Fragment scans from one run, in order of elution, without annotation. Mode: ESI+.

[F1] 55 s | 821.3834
407.182 78
423.160 3
437.192 100
453.167 15
479.239 8
821.387 62

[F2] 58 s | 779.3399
365.135 65
381.114 2
436.162 3
437.191 100
779.339 44

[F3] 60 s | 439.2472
111.045 6
119.085 100
129.054 3
133.065 11
177.090 3
261.111 60
263.132 4
305.175 7
319.152 4
439.243 77

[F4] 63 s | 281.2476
122.033 4
133.064 7
135.082 4
149.021 57
150.027 82
151.027 100
205.086 5
206.087 7
207.089 19
263.236 7

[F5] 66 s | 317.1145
81.071 2
246.231 4
256.963 6
263.235 2
264.238 5
281.251 6
282.249 36
299.255 2
300.262 22
317.111 100

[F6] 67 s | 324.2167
149.022 52
205.085 20
263.995 3
264.050 3
279.087 7
279.161 38
289.232 4
307.178 6
307.246 3
324.218 100

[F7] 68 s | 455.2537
59.063 39
59.091 1
283.279 1
314.240 5
314.258 1
395.150 1
438.354 1
455.252 100

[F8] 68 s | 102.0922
60.047 100
60.083 12
102.092 72

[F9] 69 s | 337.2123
59.062 77
119.086 3
133.063 15
159.116 7
187.112 9
216.949 4
254.068 3
279.086 5
319.213 3
337.217 100

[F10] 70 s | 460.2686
119.085 29
133.064 10
135.080 9
249.112 12
281.136 6
309.167 5
415.209 53
419.185 12
425.239 7
460.267 100

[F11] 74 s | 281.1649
121.029 5
149.023 62
150.026 92
151.029 100
205.083 3
206.089 8
207.093 18
245.228 3
263.244 3
281.164 28

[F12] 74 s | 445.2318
59.063 19
133.086 7
199.080 6
299.155 6
315.180 9
316.178 14
400.255 36
428.303 16
428.325 14
445.237 100

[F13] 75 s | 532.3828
89.061 4
177.116 4
277.216 6
403.235 8
435.377 3
452.395 6
489.269 4
497.363 4
515.354 22
532.382 100

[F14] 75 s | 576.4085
277.225 6
279.157 4
455.170 5
479.180 5
479.392 5
496.424 14
533.221 6
559.275 5
559.383 15
576.405 100

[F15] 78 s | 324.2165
121.025 3
149.022 73
195.131 2
201.043 5
205.084 37
279.093 7
279.158 68
307.215 2
307.258 4
324.214 100

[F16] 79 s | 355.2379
59.062 62
88.116 5
133.061 7
149.023 13
190.898 8
221.115 5
299.134 9
299.158 5
337.266 14
355.238 100

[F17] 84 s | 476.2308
243.026 5
319.046 3
375.119 12
419.094 3
431.175 100
435.101 6
435.120 7
441.324 3
459.274 17
476.229 44

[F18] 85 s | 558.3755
88.114 35
104.110 19
373.236 12
415.213 21
444.978 13
462.977 19
499.216 58
517.342 17
541.425 10
558.368 100

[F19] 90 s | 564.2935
119.085 25
129.056 2
133.063 3
279.123 8
413.200 10
427.182 3
547.263 100
564.293 51

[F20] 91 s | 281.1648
121.026 4
122.031 4
149.023 59
150.025 88
151.028 100
205.092 2
206.089 10
207.090 21
281.164 27

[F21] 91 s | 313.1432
91.055 71
149.023 100
170.056 4
181.085 4
205.083 28
239.069 3
243.138 6
253.193 4
253.206 6
313.143 54

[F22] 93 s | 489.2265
59.062 3
105.069 17
119.087 6
249.108 7
369.167 16
383.151 5
415.210 6
416.210 16
472.276 5
489.229 100

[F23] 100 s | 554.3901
104.107 2
184.072 10
478.330 6
496.338 100
554.389 14

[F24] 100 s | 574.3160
119.084 23
149.023 39
205.083 33
279.158 91
421.203 19
423.212 19
513.180 7
539.282 9
557.291 100
574.317 82

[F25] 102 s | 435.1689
83.052 2
117.009 3
147.020 3
165.029 10
183.040 19
229.000 32
377.128 3
379.108 11
417.312 4
435.167 100

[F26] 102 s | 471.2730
89.060 11
119.085 36
284.177 9
285.178 18
286.176 12
370.735 9
371.239 9
415.200 12
454.349 9
471.274 100

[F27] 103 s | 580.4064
184.070 26
301.139 7
302.140 8
504.351 3
522.351 100
531.280 3
580.400 19

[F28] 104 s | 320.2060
118.997 4
121.014 22
137.012 3
203.094 21
219.081 5
285.172 100
285.213 2
303.178 18
303.235 3
320.207 23

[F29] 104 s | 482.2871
339.290 13
340.293 13
341.280 100
465.381 3

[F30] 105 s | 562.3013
59.061 2
162.958 1
339.289 1
441.204 1
457.201 2
501.235 2
502.260 3
502.292 2
503.241 11
562.299 100

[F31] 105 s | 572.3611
184.073 24
283.266 1
367.282 1
467.258 2
511.209 2
512.308 1
513.246 1
513.264 1
554.359 1
572.367 100

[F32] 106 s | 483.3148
339.288 2
340.291 22
341.275 20
342.273 100
363.174 4
441.174 2
465.288 3
465.317 5
466.386 5
483.315 49

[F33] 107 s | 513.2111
250.983 10
327.204 5
328.208 3
393.183 2
457.151 100
496.390 6
513.211 53

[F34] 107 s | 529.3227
59.062 10
301.148 2
470.297 15
473.125 100
473.178 4
488.199 2

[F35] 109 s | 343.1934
59.061 2
163.075 5
256.162 2
283.188 2
301.142 5
302.147 43
308.265 5
325.268 3
327.007 2
343.192 100

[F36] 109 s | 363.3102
89.063 14
133.087 18
151.096 6
195.123 78
251.045 25
281.183 22
303.121 6
322.203 9
328.258 14
363.305 100

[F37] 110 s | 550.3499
59.062 18
119.085 4
184.072 45
229.002 3
237.162 2
309.129 2
435.169 9
491.231 5
533.287 12
550.342 100

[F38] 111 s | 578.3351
88.112 19
282.275 3
300.289 2
435.169 8
457.204 57
475.205 4
491.229 3
517.171 3
518.255 55
578.333 100

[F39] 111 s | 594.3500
184.074 5
435.177 3
491.242 5
497.073 2
497.094 10
534.253 3
535.283 14
549.276 3
553.144 6
594.351 100

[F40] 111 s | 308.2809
55.058 7
57.070 7
72.082 5
83.088 6
101.098 25
173.153 100
190.181 6
273.130 15
290.163 3
291.219 3

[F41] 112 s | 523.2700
59.063 4
86.097 5
104.107 24
105.110 7
125.000 4
184.073 100
185.075 28
340.293 5
505.346 61
521.690 6

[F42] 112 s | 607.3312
367.278 8
457.206 12
458.207 12
458.222 12
519.249 12
522.351 11
546.239 8
547.236 17
547.255 37
607.333 100

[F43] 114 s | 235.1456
57.071 12
91.057 4
179.107 35
202.080 6
204.091 7
205.102 44
218.113 4
219.122 13
219.136 4
220.125 100

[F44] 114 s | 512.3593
104.107 2
184.073 22
185.076 8
186.078 7
327.198 6
371.294 1
494.340 2
494.364 2
495.390 3
512.360 100

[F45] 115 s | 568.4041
184.073 22
492.342 4
510.352 100
568.408 20

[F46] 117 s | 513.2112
457.151 100
513.214 44

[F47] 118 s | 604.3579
88.113 10
435.160 3
441.316 6
515.154 4
543.201 6
544.332 3
546.271 3
569.329 2
587.422 2
604.362 100

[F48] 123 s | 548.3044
104.107 3
119.086 35
133.065 8
263.127 13
307.117 5
397.200 13
411.178 8
489.236 14
531.271 100
548.305 95

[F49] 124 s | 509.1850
223.050 11
321.031 4
367.284 17
368.286 67
379.093 6
380.097 6
397.062 5
453.119 31
492.225 9
509.183 100

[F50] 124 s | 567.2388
59.064 12
482.246 2
482.274 1
508.359 1
509.376 3
526.258 5
532.343 2
567.232 100

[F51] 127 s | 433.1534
147.021 3
147.116 3
223.052 3
244.993 4
279.115 4
321.029 14
335.175 5
377.090 36
416.215 5
433.154 100

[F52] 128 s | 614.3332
133.087 5
415.248 11
451.224 28
473.264 31
532.338 100
554.254 9
554.275 9
554.311 9
554.349 4
597.453 14

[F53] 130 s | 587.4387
99.091 33
363.298 33
441.207 49
502.243 22
524.273 23
525.225 28
526.189 59
529.363 17
531.125 100
587.445 34

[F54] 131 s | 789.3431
301.141 17
455.134 14
511.197 100
604.541 4
789.346 71

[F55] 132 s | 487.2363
151.051 4
176.992 7
217.098 13
235.108 26
281.069 21
364.290 4
426.246 12
443.252 15
444.255 100

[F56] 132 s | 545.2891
59.062 43
104.110 6
217.095 10
404.333 9
444.260 33
485.249 22
486.236 14
486.264 100
487.241 65
528.320 16

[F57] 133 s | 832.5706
266.280 1
284.292 7
302.305 27
531.277 4
553.256 21
554.257 38
647.590 1
647.615 1
771.372 2
832.567 100

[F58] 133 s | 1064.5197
531.271 32
532.327 83
533.338 77
534.346 34
576.334 100
943.480 64
1004.499 56
1004.538 42
1004.577 28
1064.532 80

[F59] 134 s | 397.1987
119.086 46
263.125 18
270.226 6
288.246 6
295.194 29
296.200 82
337.213 6
356.218 10
380.286 16
397.200 100

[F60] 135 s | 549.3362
119.086 22
120.089 8
133.064 5
263.127 6
264.129 5
397.198 4
398.203 9
412.181 5
531.273 4
532.276 100

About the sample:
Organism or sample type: Mus musculus
Study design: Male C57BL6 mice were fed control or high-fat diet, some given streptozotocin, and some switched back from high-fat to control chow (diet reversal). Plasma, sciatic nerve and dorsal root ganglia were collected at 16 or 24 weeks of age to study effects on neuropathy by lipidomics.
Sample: material: sciatic nerve; strain: C57BL/6; time: 16 weeks of age; treatment: control diet
Project: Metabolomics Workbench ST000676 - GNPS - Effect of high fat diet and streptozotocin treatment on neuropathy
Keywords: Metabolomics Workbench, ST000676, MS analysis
